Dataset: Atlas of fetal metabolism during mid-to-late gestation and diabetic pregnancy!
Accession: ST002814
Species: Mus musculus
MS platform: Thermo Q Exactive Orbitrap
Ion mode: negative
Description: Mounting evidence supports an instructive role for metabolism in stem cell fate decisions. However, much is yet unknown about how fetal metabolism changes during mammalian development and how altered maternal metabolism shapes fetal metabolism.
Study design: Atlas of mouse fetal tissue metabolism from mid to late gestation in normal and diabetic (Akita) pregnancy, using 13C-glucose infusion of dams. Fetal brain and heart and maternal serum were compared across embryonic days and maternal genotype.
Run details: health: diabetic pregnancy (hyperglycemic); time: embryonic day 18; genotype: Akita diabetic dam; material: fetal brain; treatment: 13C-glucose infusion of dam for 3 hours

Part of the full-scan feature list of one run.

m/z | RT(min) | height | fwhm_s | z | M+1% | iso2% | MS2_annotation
319.0624 | 12.06 | 8.6e5 | 17 | - | - | - |
237.1236 | 12.06 | 4.4e5 | 86 | 1 | 13 | - |
169.0969 | 12.06 | 4.3e5 | 23 | 1 | 8 | - |
185.0894 | 12.06 | 3.7e5 | 20 | 1 | 6 | 3 |
313.1848 | 12.06 | 3.6e5 | 17 | 1 | 13 | - |
265.0564 | 12.06 | 3.4e5 | 20 | 1 | 7 | - |
194.9046 | 12.12 | 1.1e6 | 37 | - | - | - |
342.0429 | 12.28 | 1.4e6 | 29 | 1 | 12 | 2 | C11H13NNaO10-
110.0230 | 12.28 | 2.8e5 | 13 | 1 | 9 | - |
320.0768 | 12.28 | 2.5e5 | 19 | - | - | - |
320.1201 | 12.28 | 2.4e5 | 13 | 1 | 13 | - |
320.0612 | 12.33 | 5.3e7 | 23 | 1 | 12 | 3 | C11H14NO10-
302.0508 | 12.33 | 1.1e7 | 19 | 1 | 12 | 2 | C11H12NO9-
159.5262 | 12.33 | 3.1e6 | 19 | 2 | 12 | - |
641.1299 | 12.33 | 2.7e6 | 12 | 1 | 27 | 8 | C22H29N2O20-
240.0504 | 12.33 | 1.0e6 | 23 | 1 | 10 | - |
663.1128 | 12.33 | 9.9e5 | 19 | 1 | 24 | 7 |
216.0501 | 12.33 | 5.5e5 | 19 | 1 | 8 | - |
419.9863 | 12.33 | 5.2e5 | 16 | 1 | 23 | 5 |
418.0383 | 12.33 | 3.6e5 | 19 | 1 | 12 | - |
128.5258 | 12.33 | 3.1e5 | 19 | - | - | - |
424.0347 | 12.33 | 2.5e5 | 23 | 1 | 19 | - |
494.1723 | 12.49 | 2.6e5 | 16 | 1 | 21 | - |
173.1031 | 12.65 | 5.1e6 | 30 | 1 | 8 | 1 |
194.9047 | 12.65 | 7.1e5 | 57 | - | - | - |
116.9271 | 12.65 | 6.2e5 | 86 | - | - | - |
131.0811 | 12.65 | 3.4e5 | 26 | 1 | 6 | - |
195.0851 | 12.71 | 6.1e5 | 30 | 1 | 7 | - |
172.9567 | 12.82 | 1.3e6 | 136 | - | - | - |
238.8909 | 13.80 | 6.7e5 | 28 | - | - | - |
318.8571 | 14.03 | 5.3e5 | 25 | - | - | - |
94.9792 | 14.21 | 1.6e6 | 18 | - | - | - |
166.0530 | 14.27 | 9.5e5 | 293 | - | - | - |
250.9469 | 15.16 | 2.4e5 | 179 | - | - | - |
122.9661 | 15.61 | 3.7e5 | 168 | - | - | - |
94.9915 | 16.07 | 4.8e5 | 177 | - | - | - |
100.9841 | 16.35 | 4.7e6 | 14 | - | - | - |
400.8665 | 16.52 | 2.1e6 | 27 | 1 | 5 | 1 |
347.8846 | 16.52 | 9.0e5 | 20 | 1 | 5 | - |
367.8808 | 16.52 | 8.0e5 | 20 | 1 | 5 | - |
612.7944 | 16.52 | 6.7e5 | 20 | 1 | 9 | - |
440.8589 | 16.52 | 5.0e5 | 27 | 1 | 7 | 7 |
506.8302 | 16.52 | 4.5e5 | 27 | 1 | 5 | - |
824.7231 | 16.52 | 4.5e5 | 20 | 1 | 9 | 6 |
718.7586 | 16.52 | 3.2e5 | 17 | 1 | 7 | - |
665.7765 | 16.52 | 2.9e5 | 17 | - | - | - |
930.6872 | 16.52 | 2.5e5 | 20 | 1 | 11 | - |
559.8123 | 16.52 | 2.4e5 | 17 | - | - | - |
579.8080 | 16.52 | 2.4e5 | 17 | 1 | 15 | - |
334.8951 | 16.58 | 1.3e6 | 31 | 1 | 4 | 2 |
228.9308 | 16.64 | 3.2e6 | 27 | 1 | 2 | 2 |
184.9663 | 16.64 | 3.0e6 | 24 | 1 | 2 | 1 |
206.9487 | 16.64 | 1.6e6 | 24 | 1 | 3 | 1 |
294.9027 | 16.64 | 1.5e6 | 34 | 1 | 4 | 2 |
162.9587 | 16.64 | 1.5e6 | 20 | - | - | - |
312.9133 | 16.64 | 4.3e5 | 34 | - | - | - |
171.9590 | 16.64 | 3.5e5 | 24 | - | - | - |
272.9210 | 16.64 | 3.4e5 | 24 | - | - | - |
145.9820 | 16.64 | 2.8e5 | 21 | 1 | 6 | - |
100.9841 | 16.69 | 1.4e7 | 24 | 1 | 1 | 1 |
122.9661 | 16.69 | 1.0e7 | 24 | 1 | 1 | 1 |
188.9380 | 16.69 | 5.7e6 | 24 | 1 | 2 | 1 |
166.9560 | 16.69 | 3.6e6 | 24 | 1 | 2 | 1 |
140.9766 | 16.69 | 2.8e6 | 24 | 1 | 1 | 1 |
144.9740 | 16.69 | 2.6e6 | 31 | 1 | 2 | 1 |
408.8536 | 16.69 | 3.6e5 | 17 | 1 | 11 | - |
355.8716 | 16.69 | 3.0e5 | 13 | - | - | - |
80.0103 | 16.69 | 3.0e5 | 31 | - | - | - |
375.8677 | 16.69 | 2.7e5 | 17 | - | - | - |
310.8766 | 16.75 | 8.7e5 | 17 | 1 | 4 | 6 |
416.8406 | 16.75 | 7.2e5 | 17 | - | - | - |
350.8689 | 16.75 | 5.2e5 | 17 | - | - | - |
160.9479 | 16.81 | 2.5e6 | 10 | - | - | - |
72.9682 | 16.81 | 2.0e6 | 10 | - | - | - |
244.9049 | 16.81 | 1.6e6 | 17 | 1 | 2 | 7 |
432.8142 | 16.81 | 4.2e5 | 14 | - | - | - |
128.9954 | 16.81 | 3.8e5 | 113 | - | - | - |
366.8427 | 16.81 | 3.6e5 | 14 | - | - | - |
288.8948 | 16.81 | 2.7e5 | 17 | - | - | - |
204.9121 | 16.87 | 4.4e6 | 21 | 1 | 2 | 7 |
326.8504 | 16.87 | 6.0e5 | 17 | - | - | - |
448.7882 | 16.87 | 2.9e5 | 13 | - | - | - |
382.8167 | 16.87 | 2.5e5 | 17 | - | - | - |
138.9400 | 16.92 | 6.9e6 | 31 | 1 | 1 | 6 |
182.9301 | 16.92 | 3.9e6 | 31 | 1 | 2 | 7 |
200.9406 | 16.92 | 1.4e6 | 31 | 1 | 3 | 7 |
260.8789 | 16.92 | 1.3e6 | 21 | 1 | 2 | 14 |
156.9506 | 16.92 | 1.0e6 | 31 | - | - | - |
304.8686 | 16.92 | 3.9e5 | 21 | - | - | - |
116.9580 | 16.98 | 2.9e7 | 17 | 1 | 1 | 7 |
154.9140 | 16.98 | 6.1e6 | 14 | 1 | 1 | 13 |
220.8861 | 16.98 | 6.1e6 | 28 | 1 | 2 | 14 |
342.8242 | 16.98 | 6.2e5 | 28 | - | - | - |
182.9628 | 17.04 | 1.7e7 | 872 | - | - | - |
160.9480 | 17.04 | 1.1e7 | 17 | 1 | 2 | 7 |
276.8527 | 17.04 | 1.3e6 | 24 | 1 | 2 | 21 |
320.8423 | 17.04 | 9.7e5 | 28 | 1 | 4 | 21 |
358.7982 | 17.04 | 6.5e5 | 28 | 1 | 4 | 29 |
282.8867 | 17.04 | 4.2e5 | 28 | - | - | - |
420.7985 | 17.04 | 3.2e5 | 31 | - | - | - |
198.9040 | 17.10 | 8.8e6 | 28 | 1 | 2 | 14 |
236.8602 | 17.10 | 7.5e6 | 20 | 1 | 2 | 20 |
139.9740 | 17.10 | 2.2e6 | 31 | - | - | - |
95.9842 | 17.10 | 1.9e6 | 31 | - | - | - |
336.8164 | 17.10 | 1.5e6 | 20 | 1 | 3 | 25 |
216.9146 | 17.10 | 1.5e6 | 28 | 1 | 3 | 14 |
298.8606 | 17.10 | 1.1e6 | 20 | 1 | 4 | 24 |
260.9048 | 17.10 | 1.0e6 | 28 | 1 | 4 | 15 |
292.8268 | 17.10 | 8.2e5 | 20 | - | - | - |
254.8708 | 17.10 | 5.6e5 | 20 | - | - | - |
74.9663 | 17.10 | 5.4e5 | 31 | - | - | - |
172.9246 | 17.10 | 5.1e5 | 24 | - | - | - |
436.7721 | 17.10 | 4.7e5 | 24 | 1 | 6 | 36 |
374.7721 | 17.10 | 4.0e5 | 20 | - | - | - |
398.8163 | 17.10 | 3.1e5 | 20 | - | - | - |
116.9723 | 17.10 | 2.8e5 | 21 | - | - | - |
116.9913 | 17.15 | 2.4e5 | 14 | - | - | - |
72.9682 | 17.21 | 7.3e6 | 28 | - | - | - |
116.9445 | 17.21 | 2.9e5 | 35 | - | - | - |
128.9954 | 17.78 | 3.5e5 | 38 | - | - | - |
94.9915 | 18.01 | 5.9e5 | 79 | - | - | - |
204.9121 | 18.12 | 3.5e5 | 45 | 1 | 3 | - |
122.9661 | 18.71 | 2.6e5 | 302 | - | - | - |
94.9915 | 18.77 | 6.6e5 | 46 | - | - | - |
128.9954 | 18.94 | 3.0e5 | 49 | - | - | - |
94.9915 | 19.29 | 6.9e5 | 45 | - | - | - |
128.9954 | 19.76 | 3.1e5 | 45 | - | - | - |
94.9915 | 20.04 | 7.1e5 | 31 | - | - | - |
94.9915 | 20.33 | 7.1e5 | 24 | - | - | - |
128.9954 | 20.39 | 2.9e5 | 24 | - | - | - |
94.9915 | 20.61 | 7.2e5 | 133 | - | - | - |
172.9690 | 20.61 | 3.2e5 | 282 | - | - | - |
128.9954 | 20.73 | 3.0e5 | 82 | - | - | - |
250.9469 | 21.18 | 3.4e5 | 292 | - | - | - |
90.9699 | 22.60 | 3.0e5 | 289 | - | - | - |
156.9417 | 22.66 | 2.7e5 | 275 | - | - | - |
94.9792 | 22.83 | 1.7e6 | 17 | - | - | - |
116.9270 | 22.83 | 2.4e5 | 20 | - | - | - |
328.9240 | 22.88 | 2.5e5 | 295 | 1 | 16 | 9 |
311.1678 | 22.94 | 2.6e5 | 23 | 1 | 17 | 5 |
172.9566 | 23.00 | 1.2e6 | 27 | - | - | - |
128.9954 | 23.16 | 4.1e5 | 34 | - | - | - |
94.9791 | 23.34 | 2.3e6 | 44 | - | - | - |
128.9954 | 23.45 | 4.3e5 | 49 | - | - | - |
94.9791 | 23.69 | 2.2e6 | 21 | - | - | - |
135.9436 | 23.98 | 4.8e5 | 152 | 1 | 4 | 40 |
128.9954 | 24.64 | 4.4e5 | 71 | - | - | - |
128.9954 | 25.52 | 4.3e5 | 49 | - | - | - |
128.9954 | 26.22 | 4.4e5 | 28 | - | - | - |
182.9628 | 26.40 | 2.3e7 | 521 | - | - | - |
128.9954 | 26.75 | 4.3e5 | 42 | - | - | - |
128.9954 | 27.33 | 4.3e5 | 24 | - | - | - |
